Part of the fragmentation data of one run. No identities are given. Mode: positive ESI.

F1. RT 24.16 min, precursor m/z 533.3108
peaks = [(420.3026,100),(421.3097,45),(378.3032,25),(419.3011,21),(392.3221,16),(377.3010,14),(405.3186,11),(460.3876,10),(473.2927,9),(379.3118,9),(309.2169,9),(304.0557,8),(264.1559,8),(470.9677,7),(233.9725,7),(214.2255,7)]

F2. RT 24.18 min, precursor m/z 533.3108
peaks = [(515.4946,100),(420.4608,55),(421.3340,39),(516.5101,21),(524.7929,20),(475.4220,16),(419.4293,14),(473.4236,14),(405.4841,13),(497.4204,11),(392.4141,9),(488.4098,9),(477.4972,9),(487.5334,8),(379.4290,8),(403.4947,7),(378.4449,7),(377.4312,6),(518.5123,5),(470.5117,5),(431.5159,5),(311.2265,5),(391.4118,5),(517.5552,4),(459.3088,4),(505.5338,3),(474.4268,3),(265.2661,3)]

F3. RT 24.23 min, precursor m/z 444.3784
peaks = [(427.3600,100),(426.4105,83),(388.2403,31),(399.4821,27),(318.3144,26),(381.3494,25),(409.2666,20),(389.2934,14),(333.3757,9),(385.4464,8),(109.0668,7),(370.2151,6),(257.3010,5),(363.1950,5),(125.1332,5),(285.2625,5),(300.2359,5),(365.4065,5),(191.1927,5),(371.2816,4),(387.2889,4),(169.2135,4),(297.3139,4),(165.1556,4),(391.4262,4),(312.1944,4),(400.1855,4),(277.3247,4)]

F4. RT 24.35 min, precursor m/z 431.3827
peaks = [(244.0968,100),(173.0936,28),(375.1801,28),(413.3012,23),(228.1827,17),(209.1265,13),(163.1263,12),(226.2014,8),(191.1161,8),(149.0718,7),(414.3488,7),(95.0724,6),(386.3187,5),(131.0094,5),(385.6575,5),(198.2497,4),(109.0405,3),(107.1053,3),(147.0759,3),(181.1509,3),(403.3746,3),(227.1001,3),(123.0612,3),(361.2853,3),(373.4624,3),(208.1682,3),(211.2167,3),(151.0668,2)]

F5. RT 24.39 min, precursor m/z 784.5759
peaks = [(767.5510,100),(309.2939,40),(724.6336,5),(353.3337,3),(723.5339,3),(441.3069,2),(227.1470,2)]

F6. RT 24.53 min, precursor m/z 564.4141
peaks = [(480.4199,100),(508.4303,42),(547.4669,37),(481.4007,10),(546.4128,8),(309.3296,6),(509.4377,4),(282.2914,3),(462.3972,2)]

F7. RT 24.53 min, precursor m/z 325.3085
peaks = [(325.3069,100),(123.1164,28),(109.1007,27),(95.0849,20),(111.1164,15),(137.1320,15),(97.1006,15),(307.2979,10),(151.1476,10),(165.1632,10),(121.1006,9),(149.1318,8),(163.1476,8),(135.1165,8),(177.1630,8),(99.0798,7),(135.0801,6),(289.2886,5),(125.1317,5),(139.1111,5),(205.1941,5),(282.3150,5),(179.1788,5),(191.1789,4),(107.0849,4),(111.0801,4),(127.1113,3),(149.0586,3)]

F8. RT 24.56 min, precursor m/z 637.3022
peaks = [(581.2393,100),(525.1775,38),(393.0850,16),(637.2930,12),(337.0226,6),(353.1865,6),(469.1151,4)]

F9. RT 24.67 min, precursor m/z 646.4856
peaks = [(534.3515,100),(631.4678,25),(599.4759,20),(541.4532,10),(475.4522,10),(492.3856,8),(518.4431,6),(535.3564,4),(600.4792,4),(632.5137,3),(585.5893,3),(574.4485,3),(637.6867,3),(628.5635,2)]

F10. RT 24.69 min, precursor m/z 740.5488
peaks = [(723.6364,100),(309.3113,46),(723.0139,12),(441.4384,2),(680.6104,2)]

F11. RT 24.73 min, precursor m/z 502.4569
peaks = [(390.3438,100),(363.3411,45),(389.3464,9),(140.1064,8),(485.3338,4),(251.1967,3),(484.2919,3),(391.2691,3)]

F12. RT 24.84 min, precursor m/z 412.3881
peaks = [(412.3822,100),(394.3666,62),(149.0591,51),(356.2289,46),(109.1009,41),(123.1163,37),(356.3861,36),(135.0806,29),(324.3268,25),(150.0631,19),(97.1019,18),(306.0622,17),(313.0531,16),(192.1673,16),(232.0034,16)]

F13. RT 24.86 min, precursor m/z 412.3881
peaks = [(412.3880,100),(395.3337,67),(394.3016,46),(356.3490,20),(367.3790,10),(376.4152,9),(349.4194,8),(290.2417,8),(354.3625,7),(352.3592,6),(357.3519,5),(377.4096,5),(324.3468,5),(355.2958,5),(366.4394,4),(370.2595,4),(337.3400,3),(267.2259,3),(306.1132,3),(225.1686,3),(269.2623,3),(340.7866,3),(378.4235,3),(226.1726,3),(325.2902,2),(338.3748,2),(328.2958,2),(197.1506,2)]

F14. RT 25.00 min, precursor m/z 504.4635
peaks = [(391.3893,100),(392.3472,51),(390.3759,36),(459.2859,35),(364.3656,34),(443.2986,33),(461.3284,25),(365.3814,24),(363.3648,13),(486.3697,9),(140.1067,6),(487.3690,4),(141.1296,4),(252.2195,3),(251.3024,2)]

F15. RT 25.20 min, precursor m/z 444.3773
peaks = [(427.3142,100),(426.3026,89),(399.2874,45),(381.3729,43),(388.3698,40),(389.2542,30),(409.4979,25),(387.4038,18),(123.1174,17),(318.2504,16),(435.6583,15),(149.0986,13),(352.1220,13),(384.2793,12),(328.3798,12),(339.3409,10),(286.2665,10),(363.3082,10),(398.4666,10),(313.8335,9),(221.2825,9),(386.3812,9),(325.1705,9),(231.0870,8),(353.2599,8),(253.2126,8),(99.0423,8),(416.4468,8)]

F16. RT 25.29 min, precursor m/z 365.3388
peaks = [(347.3365,100),(307.2877,20),(123.0471,17),(165.1554,13),(109.1386,12),(309.3346,12),(205.1960,9),(151.1866,9),(191.2043,8),(348.3473,7),(253.2375,6),(277.3397,6),(239.1664,6),(95.1252,5),(193.2136,5),(137.1532,5),(291.3276,5),(305.3244,5),(221.2422,4),(319.3870,4),(149.1363,4),(179.1989,4),(223.2306,4),(97.0393,4),(163.1951,4),(281.2217,4),(177.1924,3),(181.2051,3)]

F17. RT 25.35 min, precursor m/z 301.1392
peaks = [(283.1693,100),(245.1968,58),(257.2662,50),(270.3148,29),(189.2286,28),(271.2364,26),(175.1559,26),(203.2178,25),(284.3227,23),(255.1863,22),(239.2827,20),(231.2469,14),(259.1933,13),(227.2394,12),(256.1771,9),(201.1167,9),(177.1298,8),(161.1377,8),(243.2762,8),(273.3049,8),(241.1490,7),(191.2196,7),(149.1414,5),(121.1459,5),(150.1195,4),(265.1804,4),(151.1497,4)]

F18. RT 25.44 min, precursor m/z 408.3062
peaks = [(390.4212,100),(250.1784,71),(221.1745,60),(266.1634,56),(362.3722,48),(406.3449,32),(391.3218,31),(249.1823,26),(222.2390,14),(363.3350,14),(220.1075,13),(372.4377,12),(389.4404,11),(352.4132,10),(294.2613,6),(149.1833,5),(248.1937,5),(97.1250,4),(296.2882,4),(349.4263,4),(124.0525,4),(351.2774,4),(287.3184,4),(206.1900,4),(295.2574,4),(265.3344,3),(353.3496,3),(277.2398,3)]

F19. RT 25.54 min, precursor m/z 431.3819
peaks = [(244.1306,100),(413.4427,35),(173.1237,27),(375.2682,22),(228.2159,21),(312.3606,16),(209.1331,14),(163.1646,11),(386.3371,10),(191.2162,8),(149.1414,7),(226.1289,7),(403.3535,7),(385.1963,6),(343.0703,6),(198.2477,6),(414.4403,5),(131.1206,5),(227.1824,5),(395.2027,4),(373.3161,4),(109.0832,4),(147.0846,3),(181.2120,3),(107.0362,3),(245.2158,3),(305.2249,3),(361.3608,3)]

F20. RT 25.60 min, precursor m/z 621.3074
peaks = [(565.2974,100),(566.2864,24),(612.2505,5),(603.4937,3)]

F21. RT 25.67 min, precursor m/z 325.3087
peaks = [(325.3066,100),(123.1165,39),(109.1007,38),(95.0849,33),(97.1005,25),(111.1164,20),(137.1320,20),(149.1319,17),(121.1007,15),(135.1163,14),(163.1477,14),(151.1478,13),(307.2983,10),(289.2882,10),(135.0800,10),(139.1114,10),(129.0905,9),(99.0798,9),(107.0850,9),(165.1631,9),(125.1320,7),(111.0799,7),(177.1633,7),(125.0956,6),(127.1112,6),(191.1784,6),(157.1216,5),(93.0692,5)]

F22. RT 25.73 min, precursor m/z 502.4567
peaks = [(390.3777,100),(363.3466,45),(389.3827,9),(140.1291,7),(251.2349,3),(391.4756,2)]

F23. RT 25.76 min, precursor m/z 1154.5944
peaks = [(309.3679,100),(1137.7584,99),(1136.5656,30),(550.0382,7),(907.7861,7),(353.1444,7),(243.1680,7),(866.7307,7),(372.1865,6),(1042.9072,6),(507.5773,6),(983.6280,6),(893.8717,5),(1017.7908,5),(882.6604,5),(459.3475,5),(1055.1227,4),(642.5391,4),(929.6179,4),(724.4940,4),(1089.9667,4),(1111.0339,4),(870.6578,4),(1045.9617,4),(639.7086,4),(510.1055,4),(569.2093,4),(700.6525,4)]

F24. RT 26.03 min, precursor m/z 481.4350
peaks = [(463.4671,100),(464.4276,26),(435.4402,18),(445.3975,15),(423.4825,10),(407.4012,7),(421.3954,6),(425.3212,5),(417.4893,5),(449.3739,4),(351.2708,4),(436.5363,4),(293.3228,3),(225.2271,3),(123.1555,3),(379.3769,3),(283.2205,3),(197.2325,2),(253.1815,2),(237.2270,2),(369.4158,2),(339.3444,2),(271.2252,2)]

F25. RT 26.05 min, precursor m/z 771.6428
peaks = [(736.4387,100),(753.6522,76),(754.5309,68),(711.5039,44),(459.2659,42),(755.6168,36),(659.6725,34),(708.5517,29),(660.6209,25),(752.0820,24),(195.0241,22),(599.5801,21),(762.6127,21),(739.7748,19),(297.2532,18),(747.7945,17),(577.6206,16),(630.6329,15),(617.6185,15),(673.6562,14),(647.6711,13),(461.4708,13),(313.3177,13),(632.6718,13),(695.7031,12),(740.5950,12),(489.3818,12),(712.4016,11)]

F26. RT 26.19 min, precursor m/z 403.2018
peaks = [(347.1632,100),(385.3728,75),(217.1614,13),(329.1617,8),(291.1326,7),(348.2340,7),(367.3857,6),(386.4297,5),(357.3816,5),(384.4511,4),(281.2351,4),(123.1242,4),(193.2485,3),(111.1059,3),(149.1130,3),(95.0781,3),(263.2634,3),(277.3221,2),(253.1799,2),(319.3806,2),(361.3629,2)]

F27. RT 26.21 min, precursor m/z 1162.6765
peaks = [(1145.7411,100),(1117.2278,17),(877.7724,14),(311.3800,10),(1127.9164,9),(323.4033,9),(671.2837,8),(1101.6111,7),(907.6779,6),(928.7988,5),(866.6080,5),(1071.6868,5),(373.1461,5),(797.8872,4),(928.0111,4),(557.2764,4),(368.0654,4),(331.1578,4),(662.7026,4),(361.3602,4),(740.4062,4),(1117.9310,3),(661.8173,3),(721.1639,3),(676.5142,3),(918.7676,3),(480.9342,3),(774.0981,3)]

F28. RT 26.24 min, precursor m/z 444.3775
peaks = [(426.4621,100),(427.3708,88),(381.3135,38),(388.1199,37),(399.2903,36),(345.3870,33),(223.1162,23),(389.3432,21),(435.9148,21),(409.4247,19),(224.2347,18),(386.3595,17),(181.1840,12),(177.1478,10),(285.3011,8),(123.0075,8),(300.3377,8),(237.2911,8),(366.3231,8),(361.3905,8),(351.3824,7),(374.3269,7),(328.2231,7),(416.4863,6),(371.2194,6),(339.3297,6),(314.2581,6),(428.3615,6)]

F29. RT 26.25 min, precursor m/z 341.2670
peaks = [(323.3356,100),(229.2015,54),(299.3011,48),(117.0348,25),(285.3459,19),(296.2978,13),(305.3407,13),(324.3957,11),(313.3084,11),(282.7211,6),(271.2609,6),(151.0577,6),(191.1831,5),(99.0328,5),(219.0360,5),(265.1498,4),(83.0670,4),(95.1021,4),(257.3028,4),(310.2467,4),(211.1278,3),(167.2068,3),(171.1743,3),(169.1378,3),(127.1671,3),(239.2615,3),(208.9668,3),(201.2475,2)]

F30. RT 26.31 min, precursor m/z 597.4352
peaks = [(580.4562,100),(579.4214,20),(513.4937,4),(495.4197,3)]

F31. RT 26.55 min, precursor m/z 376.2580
peaks = [(358.3385,100),(250.1986,93),(236.1956,34),(359.2284,27),(293.2584,16),(357.2399,12),(292.3438,11),(340.2901,9),(302.2694,9),(313.2587,8),(341.2542,8),(294.3193,6),(230.2773,6),(263.2355,6),(264.2321,5),(149.0843,5),(321.2430,5),(278.2543,5),(136.0977,5),(194.2361,4)]

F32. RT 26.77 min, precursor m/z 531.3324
peaks = [(419.2989,100),(475.2588,35),(140.1067,27),(265.1765,17),(377.3022,13),(473.3955,12),(404.2747,8),(419.1927,8),(309.1601,6),(109.1007,4),(123.0800,3),(441.2550,3),(121.1003,3),(250.1756,3),(95.0856,3),(414.9880,3),(149.1316,2),(332.7776,2),(418.2925,2),(165.0172,2),(475.9000,2),(363.1317,2),(208.8485,2),(216.1869,2),(256.8320,2)]

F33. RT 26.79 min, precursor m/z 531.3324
peaks = [(419.3002,100),(475.1922,57),(513.4401,40),(473.3848,9),(514.4128,7),(471.3572,5),(377.3050,4),(457.3715,3),(512.5327,3),(495.4511,3),(431.4851,3),(401.3782,2),(485.5225,2),(503.5273,2),(486.3486,2),(488.7699,2),(429.3388,2),(472.6819,2)]

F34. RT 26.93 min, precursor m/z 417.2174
peaks = [(361.2102,100),(399.3230,11),(375.2277,7),(363.1926,6),(319.1554,5),(305.0675,5),(359.4126,2)]

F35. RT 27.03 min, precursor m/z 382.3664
peaks = [(382.3633,100),(354.3810,57),(364.3557,17),(326.2821,6),(336.3174,5),(365.3803,4),(355.3690,3)]

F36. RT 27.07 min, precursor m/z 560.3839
peaks = [(515.4839,100),(419.4165,77),(542.4757,52),(543.4167,42),(502.4689,13),(473.4661,12),(525.4705,12),(514.7006,12),(541.5704,8),(517.2932,7),(497.4674,7),(420.2407,7),(472.8444,6),(501.4997,5),(448.4208,5),(387.1396,5),(441.4781,5),(504.4948,5),(524.6545,5),(552.0167,4),(459.4357,4),(526.6009,4),(123.1369,4),(483.4430,4),(486.7370,3),(446.2395,3),(410.3870,3),(255.1794,3)]

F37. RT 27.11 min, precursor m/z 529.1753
peaks = [(512.2004,100),(511.5469,61),(473.3334,32),(510.5768,11),(483.4727,9),(471.4668,8),(487.2107,8),(442.2664,7),(466.5045,6),(427.1478,6),(417.4701,6),(403.4742,6),(484.2972,5),(155.1244,5),(455.2626,5),(409.2288,5),(494.4267,5),(340.0463,4),(469.3996,4),(377.3072,4),(448.5335,4),(181.0357,3),(453.3901,3),(327.2169,3),(267.1873,3),(265.2198,3),(447.4103,3),(421.1863,3)]

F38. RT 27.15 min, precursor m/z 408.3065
peaks = [(250.1818,100),(390.3654,97),(221.1766,94),(266.1870,74),(362.3898,57),(406.3472,50),(249.2342,33),(391.2923,26),(222.2107,21),(220.1472,19),(363.4152,13),(123.0958,12),(372.3654,11),(389.4234,11),(136.0854,9),(248.2317,8),(353.2399,7),(294.2659,7),(352.3193,6),(273.3102,6),(251.0180,6),(350.4301,5),(296.2701,5),(380.1769,5),(278.2640,4),(179.2176,4),(151.1780,4),(267.1941,4)]

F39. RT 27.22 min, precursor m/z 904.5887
peaks = [(887.6555,100),(309.3693,56),(645.5724,47),(886.6251,37),(817.6824,36),(286.9921,30),(770.9999,27),(845.6327,24),(621.3989,23),(869.6926,21),(858.6343,20),(689.4128,17),(792.7531,17),(865.7097,16),(823.5854,15),(390.2160,15),(288.1391,15),(818.9250,14),(630.5880,14),(868.7017,14),(767.5507,14),(674.4133,14),(566.3450,13),(702.4868,13),(595.4458,13),(896.0154,13),(872.2789,12),(535.4606,12)]

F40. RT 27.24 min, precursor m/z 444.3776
peaks = [(426.4373,100),(427.2986,90),(388.2207,61),(345.2667,48),(399.1282,40),(386.3352,23),(435.8896,22),(409.1452,19),(318.2361,15),(371.0789,15),(224.1927,14),(428.0657,14),(400.3697,12),(223.1444,12),(402.4944,12),(375.4299,12),(183.0676,11),(302.2902,11),(380.8683,11),(359.3312,10),(387.1633,10),(206.0943,9),(233.1436,9),(164.1086,8),(195.0628,8),(285.0287,8),(322.3868,8),(408.4692,7)]

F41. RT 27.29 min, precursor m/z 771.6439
peaks = [(771.6447,100),(753.7616,56),(754.7243,50),(736.6136,42),(727.3559,33),(659.4358,27),(671.4382,26),(699.3228,22),(762.7440,19),(581.6122,17),(660.5494,17),(459.3359,16),(585.9160,15),(630.5696,14),(692.2446,13),(674.6827,13),(711.5248,13),(194.9023,12),(648.8368,12),(487.0969,12),(680.9888,12),(755.5637,11),(741.8975,11),(364.2244,11),(597.3157,11),(692.8448,11),(289.0919,11),(547.4402,10)]

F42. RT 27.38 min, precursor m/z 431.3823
peaks = [(415.3251,100),(245.1896,86),(244.1734,77),(414.3893,36),(229.2848,25),(228.2868,20),(174.1464,19),(173.1402,18),(209.1927,17),(387.3308,14),(377.3192,13),(311.3386,13),(210.2397,11),(321.0627,11),(227.2220,10),(376.3619,9),(163.1315,9),(192.1706,8),(369.3412,7),(95.1160,7),(386.3489,6),(273.2645,6),(181.1651,6),(199.2165,5),(397.3546,5),(208.2101,4),(341.3072,4),(131.1671,4)]

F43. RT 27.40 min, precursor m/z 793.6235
peaks = [(608.6186,100),(775.6801,45),(776.7162,40),(735.6766,28),(408.3361,25),(606.6383,20),(733.7806,16),(707.6133,15),(676.3559,14),(784.5308,13),(721.6532,12),(607.7093,12),(734.8397,11),(741.5394,11),(730.7134,10),(509.2924,10),(777.6603,10),(691.7147,10),(255.2415,9),(764.2303,9),(785.4763,9),(748.5767,8),(658.4711,8),(445.3547,8),(677.6207,8),(624.0007,8),(652.5618,8),(327.2997,8)]

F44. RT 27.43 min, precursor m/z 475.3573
peaks = [(419.2239,100),(195.1373,72),(196.1407,50),(418.2206,27),(363.1610,23),(362.1584,13),(457.4023,12),(417.3710,6),(332.1914,6),(109.1007,5),(320.3307,5),(151.1476,5),(362.2629,4),(123.1165,4),(458.3325,4),(361.1553,3),(331.1874,3),(149.1318,3),(139.0748,3),(429.4103,3),(306.0955,2)]

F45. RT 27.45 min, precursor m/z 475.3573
peaks = [(458.3711,100),(419.2858,37),(457.4163,15),(418.3083,7),(363.3549,3),(417.4180,2)]

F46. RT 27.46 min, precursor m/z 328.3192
peaks = [(328.3226,100),(310.3092,49),(311.2933,40),(268.2990,13),(286.3095,12),(298.3092,11),(212.2365,11),(156.1740,10),(300.3253,10),(267.2664,7),(97.1005,7),(95.0849,6),(282.3148,5),(111.1160,3),(109.1009,3),(123.1167,3),(254.2825,2),(280.2983,2),(184.2052,2),(125.1317,1),(174.1403,1)]

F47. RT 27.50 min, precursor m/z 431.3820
peaks = [(244.1566,100),(228.1870,40),(413.3493,25),(173.0995,20),(163.1603,14),(226.1562,11),(375.3458,11),(227.1775,11),(209.1767,10),(312.2920,9),(198.2557,7),(191.0802,7),(193.2194,7),(181.1783,6),(414.2631,6),(175.1892,6),(386.4236,6),(95.0622,5),(208.1665,5),(385.4501,5),(123.0781,5),(211.1058,4),(149.1196,4),(107.0894,4),(343.1552,4),(245.0869,4),(368.3750,4),(373.4006,3)]

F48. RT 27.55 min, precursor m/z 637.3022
peaks = [(581.2900,100),(629.0723,14),(582.2214,5),(353.2224,3),(619.5352,3),(525.2464,2)]

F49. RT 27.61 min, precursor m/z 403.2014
peaks = [(347.1862,100),(385.3375,69),(217.1389,11),(329.1641,8),(357.4141,8),(348.1485,6),(291.1730,6),(367.3261,4),(149.0462,4),(263.2944,4),(189.0986,3),(281.3121,3),(137.0717,3),(361.3414,2),(301.3065,2),(191.1438,2),(151.1506,2),(245.2294,2)]

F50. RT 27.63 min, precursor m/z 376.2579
peaks = [(358.2968,100),(250.1883,72),(236.1829,40),(359.1621,25),(293.1697,17),(292.2564,11),(264.2415,10),(302.3072,9),(313.3085,8),(320.2813,7),(357.4132,6),(157.1095,6),(341.1759,5),(278.2543,5),(208.1165,5),(109.1170,4),(331.3126,4),(246.2136,4),(97.0706,4),(113.0289,4),(229.1496,4),(291.2037,3),(330.3106,3),(222.1848,3),(111.1208,3)]

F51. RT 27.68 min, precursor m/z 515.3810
peaks = [(459.2647,100),(441.2535,68),(403.2023,57),(347.1389,29),(385.1906,19),(347.2911,11),(472.2847,8),(291.0778,6),(403.3056,6),(176.9910,5),(471.2821,5),(149.0593,5),(443.3832,4),(123.1158,4),(109.1000,4),(135.0791,4),(95.0850,3),(235.1670,3),(137.0964,3),(123.0812,3),(116.8704,3),(136.9658,3),(349.6819,3),(190.1114,2),(430.4989,2),(140.8805,2),(220.1611,2),(193.8910,2)]

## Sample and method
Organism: Homo sapiens
Instrument: LTQ Orbitrap Velos
Sample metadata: extract: MPLEx chloroform phase (lipids); time: 0 h; material: primary human microvascular endothelial cells; method: lipidomics, positive mode, HSS T3 column, LTQ Orbitrap Velos; treatment: mock infection
Project: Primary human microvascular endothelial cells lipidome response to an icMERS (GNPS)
